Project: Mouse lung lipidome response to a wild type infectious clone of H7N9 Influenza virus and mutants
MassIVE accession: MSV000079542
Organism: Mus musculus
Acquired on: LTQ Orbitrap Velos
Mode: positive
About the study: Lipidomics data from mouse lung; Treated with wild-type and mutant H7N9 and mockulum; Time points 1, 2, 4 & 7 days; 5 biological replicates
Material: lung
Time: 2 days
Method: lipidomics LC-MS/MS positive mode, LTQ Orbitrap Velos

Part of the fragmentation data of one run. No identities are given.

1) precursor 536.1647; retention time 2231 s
149.0448 69.9
167.0553 14.3
221.0841 12.2
225.0429 9.2
281.0511 79.2
299.0616 100.0
326.9657 9.9
344.9762 33.0
359.0284 13.0
415.0361 13.3

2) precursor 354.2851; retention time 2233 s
103.0328 100.0
174.1732 2.5
175.0732 74.6
175.8613 1.5
267.0306 27.8
285.0196 2.3
309.2416 4.5
336.3322 10.6
337.2247 29.7
339.1227 2.7

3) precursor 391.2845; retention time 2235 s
113.0748 36.3
148.9500 91.1
166.9755 20.5
233.0536 2.0
261.0682 21.5
279.0772 100.0
279.9268 1.7
289.1912 1.7
333.0850 1.7
373.2925 6.2

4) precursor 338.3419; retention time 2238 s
254.2193 9.0
274.8493 4.7
278.1411 9.5
279.1381 6.7
281.1890 5.2
293.1014 34.0
294.3127 5.1
303.2268 45.3
320.1806 36.2
321.2588 100.0

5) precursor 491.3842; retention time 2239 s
403.1024 53.5
417.2320 16.6
428.3653 13.0
431.2634 25.2
432.2210 12.0
433.2786 36.9
445.7683 14.5
446.3817 41.6
473.3776 100.0
474.4270 20.1

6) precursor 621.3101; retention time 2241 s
241.2306 7.8
271.1453 13.5
279.0970 5.2
335.1622 16.2
433.1531 13.4
453.2139 3.7
509.1806 34.7
565.2610 100.0
603.4966 6.4
621.3059 62.7

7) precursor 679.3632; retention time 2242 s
195.1728 16.3
318.2109 26.6
598.0969 18.2
602.5759 38.5
619.4144 35.9
621.3955 42.9
634.5114 45.9
660.7430 34.3
661.4563 100.0
662.2997 77.3

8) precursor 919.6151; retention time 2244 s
490.4468 29.1
577.2877 29.2
761.5492 24.5
803.7020 29.6
813.4485 36.8
831.5801 43.0
832.6372 56.9
856.5778 33.3
867.3488 26.9
901.5195 100.0

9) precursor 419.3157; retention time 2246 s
85.0834 12.5
113.0716 3.8
127.0298 52.6
141.1279 6.8
148.9245 17.4
260.9983 11.9
275.0420 100.0
289.1848 10.6
293.1189 20.6
401.2673 5.7

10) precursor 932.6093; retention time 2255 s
283.0042 24.0
627.5594 37.8
648.3271 35.1
672.5496 55.5
792.6033 22.7
845.5140 29.0
870.4209 26.6
896.4816 25.5
914.6094 100.0
932.6066 67.5

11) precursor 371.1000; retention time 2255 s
116.9680 20.1
159.0149 2.7
195.0359 100.0
266.9990 3.0
268.9498 8.2
285.0097 16.1
310.9969 7.5
329.0074 6.5
353.0430 2.9
355.0698 10.6

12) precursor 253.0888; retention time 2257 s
123.0040 8.2
177.1992 6.9
193.0821 15.9
195.0426 56.2
197.2077 8.2
207.2281 14.5
210.9955 95.8
217.2042 21.1
225.2766 6.8
235.1750 100.0

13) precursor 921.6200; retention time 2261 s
661.6235 15.3
670.4580 17.2
801.8225 22.0
823.6388 16.8
834.6281 47.8
835.4410 22.1
847.8225 15.9
861.8605 31.1
865.4626 23.3
903.7000 100.0

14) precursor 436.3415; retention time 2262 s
96.9589 5.9
98.9842 64.9
100.1122 100.0
149.0231 52.7
205.9628 6.6
210.9500 8.2
212.9494 7.2
251.0472 8.1
324.2315 16.5

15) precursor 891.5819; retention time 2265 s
607.3480 5.9
647.5732 100.0
652.7767 16.7
706.5426 13.6
804.6805 4.3
805.5581 5.9
831.7089 6.5
846.6511 7.4
855.5785 6.1
873.6024 25.4

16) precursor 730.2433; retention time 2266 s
184.0602 27.9
355.0894 32.4
371.1325 39.6
429.1712 87.3
445.0809 82.1
589.6355 40.8
653.2036 26.0
667.1265 100.0
670.6547 19.7
712.4243 37.0

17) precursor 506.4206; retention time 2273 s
155.0117 19.0
282.0628 6.5
312.2021 5.6
443.2832 12.5
446.1647 7.0
461.2900 100.0
488.4128 26.4
489.2327 13.9
490.1800 7.8
497.5537 8.6

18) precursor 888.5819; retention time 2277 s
455.3174 37.2
456.3826 46.8
703.6426 100.0
793.9781 11.3
800.5420 34.6
801.5392 79.1
814.5388 25.5
829.5620 13.1
870.6001 68.7
871.6956 13.3

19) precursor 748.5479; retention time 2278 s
184.0061 100.0
364.2460 7.6
365.3241 3.1
385.3697 3.4
494.5530 2.2
496.4748 2.9
563.5748 4.8
605.7108 5.3
607.6162 4.9
730.5914 36.5

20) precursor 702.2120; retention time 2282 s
183.9854 44.1
339.3543 30.9
364.3037 52.0
371.2167 26.3
503.4055 44.5
517.4369 47.9
639.5121 53.3
644.3877 50.1
684.5391 100.0
685.4103 99.4

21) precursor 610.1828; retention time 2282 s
149.0447 14.8
221.0839 28.8
239.0945 12.9
281.0511 15.9
285.0094 26.8
299.0615 19.1
355.0695 100.0
400.9838 11.2
415.0363 8.5
418.9946 6.7

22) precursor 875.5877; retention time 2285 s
552.4008 33.9
689.7405 23.3
690.6978 100.0
770.6140 76.4
787.5941 32.3
788.6250 70.1
789.5620 74.3
815.5886 50.8
830.6039 53.5
857.6460 62.7

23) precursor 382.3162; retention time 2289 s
103.0842 100.0
175.0410 49.1
322.0833 3.8
323.3766 3.8
324.2586 2.4
337.2086 23.4
338.3732 2.4
340.2019 2.3
364.3665 27.1
365.3977 7.2

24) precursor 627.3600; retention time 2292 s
194.9477 18.2
269.2635 3.6
339.3263 3.3
341.2445 100.0
343.2336 3.5
395.2475 3.3
564.5893 9.3
582.4763 3.1
609.5191 14.5
610.3954 7.6

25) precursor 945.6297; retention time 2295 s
219.1696 45.4
362.1950 60.0
498.2542 20.8
524.4645 19.1
552.4808 54.2
592.3399 99.1
714.5823 26.2
770.6200 100.0
900.7222 24.4
927.7516 31.7

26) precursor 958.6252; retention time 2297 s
623.5697 35.8
630.2701 34.6
800.4758 76.6
818.5380 38.7
856.6046 56.1
896.6027 42.1
900.6644 45.9
914.6619 60.8
922.6143 66.5
940.7214 100.0

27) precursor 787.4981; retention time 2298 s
183.9690 83.4
219.1716 37.0
468.2234 24.9
524.3418 100.0
569.4904 28.2
602.5359 97.3
646.5560 28.1
689.7277 17.3
742.5714 39.0
769.6571 64.9

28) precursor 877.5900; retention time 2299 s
577.7053 16.0
692.5546 18.2
693.5323 25.4
772.7045 26.0
789.5918 17.8
790.5048 100.0
791.5431 77.6
792.5833 19.5
832.6858 19.5
859.5297 27.2

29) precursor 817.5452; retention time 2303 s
184.0731 100.0
185.0769 13.7
195.0026 12.4
219.1744 7.7
313.2733 16.1
415.2203 10.3
433.2323 27.9
487.2253 10.2
505.2321 32.7
600.5052 20.6

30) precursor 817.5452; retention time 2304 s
183.9142 22.8
433.1961 32.0
505.1654 40.7
576.3229 20.4
600.5163 85.0
631.6072 14.3
632.5520 100.0
645.4375 14.2
799.4917 91.5
800.5851 29.8

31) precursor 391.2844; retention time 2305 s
113.0694 33.1
148.9941 100.0
166.9947 19.3
261.1194 21.2
279.1148 96.3
280.3124 1.4
345.3461 1.3
346.3150 2.1
373.3304 7.1
374.2511 1.6

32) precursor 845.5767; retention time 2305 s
120.9662 5.3
163.1113 3.2
184.0730 38.5
203.1423 4.3
217.1581 14.5
219.1739 100.0
260.1643 8.3
346.1738 5.2
507.2410 3.1
662.4642 3.9

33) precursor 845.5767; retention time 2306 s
217.1335 11.8
219.0804 35.7
346.1200 19.2
564.3210 100.0
576.2521 11.0
631.8120 10.0
632.4237 56.1
660.6818 16.3
688.3502 15.6
827.5997 9.9

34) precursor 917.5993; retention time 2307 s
524.1992 58.3
552.4004 88.2
732.6522 35.9
770.5482 100.0
815.7246 31.5
826.5677 34.4
830.4918 40.8
857.5243 34.5
899.6401 98.1
917.5905 45.6

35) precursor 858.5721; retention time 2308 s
120.9660 12.6
184.0733 25.3
207.9977 100.0
455.7803 6.5
651.5281 17.0
673.5139 52.4
686.0395 6.7
762.5543 6.5
771.4863 49.9
788.2973 7.4

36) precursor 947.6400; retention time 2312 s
220.0756 43.1
393.2562 63.3
553.4301 36.0
593.3314 34.2
634.9165 30.3
683.6485 30.5
771.5670 42.9
772.5818 85.6
929.6735 61.5
947.6482 100.0

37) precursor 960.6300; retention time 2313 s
615.7766 35.0
802.5781 27.2
837.5967 21.3
875.8595 25.9
878.5662 36.6
897.5444 25.2
902.3934 49.1
903.6848 30.2
924.7954 40.4
942.7175 100.0

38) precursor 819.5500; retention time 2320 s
337.2762 31.7
338.1842 37.8
339.2318 45.1
340.3231 41.1
433.2349 29.1
459.3156 26.5
481.2412 91.7
633.4399 18.8
634.6152 100.0
801.5222 28.9

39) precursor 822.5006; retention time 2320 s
164.0066 6.9
184.0732 16.9
219.1741 14.6
325.1521 7.3
368.1580 27.7
386.1688 16.0
586.3243 35.8
604.3351 14.8
766.4404 6.9
822.5029 100.0

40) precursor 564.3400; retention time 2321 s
163.1113 1.1
203.1434 1.1
219.1740 100.0
260.1642 29.5
303.1709 1.1
346.1761 20.2

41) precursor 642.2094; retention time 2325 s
149.0447 5.9
223.0633 15.1
237.0791 47.1
281.0508 16.7
285.0097 27.1
299.0615 19.1
341.0176 11.7
355.0698 100.0
359.0283 17.0
371.1006 6.1

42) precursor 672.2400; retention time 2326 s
355.0264 28.6
356.0515 20.4
357.0415 54.7
371.0845 26.3
372.0774 17.9
373.0654 45.4
447.1061 35.8
594.3373 15.2
595.1442 100.0
609.2256 20.5

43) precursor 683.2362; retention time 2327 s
467.3506 10.9
498.3324 19.3
606.3090 14.3
619.7969 20.2
624.4472 33.8
625.5065 33.9
637.4972 11.0
638.4553 100.0
664.6091 27.0
665.3835 37.0

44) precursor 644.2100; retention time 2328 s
222.9802 8.6
355.0491 9.9
356.0550 6.7
357.0252 19.7
371.0594 15.7
372.0693 12.0
373.0400 27.4
447.0906 18.4
595.0385 100.0
609.1661 15.2

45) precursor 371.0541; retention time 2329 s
128.9631 6.2
146.9821 5.2
194.9637 12.0
241.0882 6.8
259.1186 21.0
294.9879 4.6
311.0311 6.2
329.0156 52.4
353.1112 11.4
355.0538 100.0

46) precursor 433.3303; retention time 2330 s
85.1089 28.3
99.1050 12.8
127.0395 51.5
141.0500 58.5
149.0068 8.0
275.1188 73.3
289.0534 100.0
293.1104 16.9
307.1241 21.9
320.8546 6.9

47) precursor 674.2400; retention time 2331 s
357.0482 49.9
358.0361 22.7
359.0368 32.9
373.0732 51.9
374.0609 17.6
375.0509 29.2
449.0674 20.5
596.3831 17.2
597.1504 100.0
611.1431 25.7

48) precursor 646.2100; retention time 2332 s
357.0522 14.6
358.0600 7.1
359.1227 8.3
373.0700 22.4
374.0657 10.7
375.0815 13.9
447.1097 8.3
449.1738 13.1
597.0648 100.0
611.2010 13.6

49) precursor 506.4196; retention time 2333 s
155.0650 8.9
376.3485 4.9
418.2694 4.7
443.3278 11.6
461.3203 100.0
471.2656 5.6
488.3730 26.5
489.2860 9.5
490.0381 7.8
491.1360 4.6

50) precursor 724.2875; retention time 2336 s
361.2361 23.3
364.1857 100.0
365.2345 25.7
386.3229 23.7
539.3688 26.1
583.5980 37.4
661.6511 51.7
665.4882 51.6
679.3705 32.3
706.5828 60.5

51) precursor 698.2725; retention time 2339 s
335.3313 31.7
347.4227 31.2
364.3051 85.3
557.5874 32.0
600.5751 34.2
639.5121 57.6
640.6816 27.6
653.0740 22.1
680.4834 100.0
681.3445 23.5

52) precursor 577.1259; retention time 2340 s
221.0021 70.3
265.2074 20.8
281.1145 50.3
321.2907 14.3
355.0370 100.0
415.0770 64.9
489.1301 25.8
558.6411 13.6
559.5699 64.6
560.3833 24.6

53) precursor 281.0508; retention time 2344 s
207.0917 8.2
220.9648 12.2
223.1249 6.0
235.1749 8.2
236.1714 8.4
239.1632 6.4
245.2204 16.6
263.1985 100.0
264.2241 7.7
281.0538 7.5

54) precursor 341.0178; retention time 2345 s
239.2493 11.1
267.2092 23.1
281.2322 51.5
285.3040 17.4
295.2727 12.1
299.2614 19.5
322.2817 40.7
323.2816 51.9
325.0160 100.0
326.0777 56.0

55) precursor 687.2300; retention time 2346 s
356.1470 27.2
429.1947 30.8
430.0857 58.3
431.0608 74.6
432.1064 100.0
522.0881 28.7
589.5605 35.1
627.5176 27.1
669.6250 66.6
670.4728 26.1

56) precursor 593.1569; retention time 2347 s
194.9778 21.0
280.8803 11.8
355.0159 100.0
371.1410 21.3
399.2408 12.2
489.0867 13.0
535.4119 14.1
574.6150 24.0
575.5897 43.1
577.1623 13.3

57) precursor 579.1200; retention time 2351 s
221.0388 51.6
223.0377 20.6
355.0660 21.0
357.1445 62.5
416.9900 23.3
491.1488 19.9
519.5278 33.2
560.7574 19.7
561.5138 74.8
563.0698 100.0

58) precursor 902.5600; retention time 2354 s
597.3740 24.7
603.6030 20.9
717.6425 16.2
740.5565 27.8
815.6682 100.0
817.5414 19.4
842.5930 20.5
843.6405 18.0
884.1798 24.4
884.8776 26.2

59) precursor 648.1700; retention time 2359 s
359.2151 16.0
361.2615 14.7
375.1331 23.0
449.1541 10.1
463.4628 11.6
598.3342 9.3
599.1443 100.0
613.1325 11.4
629.6385 14.4
630.6005 17.7

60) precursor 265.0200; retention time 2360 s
95.0857 1.7
109.1009 1.5
121.1015 0.7
135.1176 0.8
137.1315 1.2
149.1326 0.8
247.1679 1.1
247.2422 1.9
254.9630 1.7
265.0196 100.0
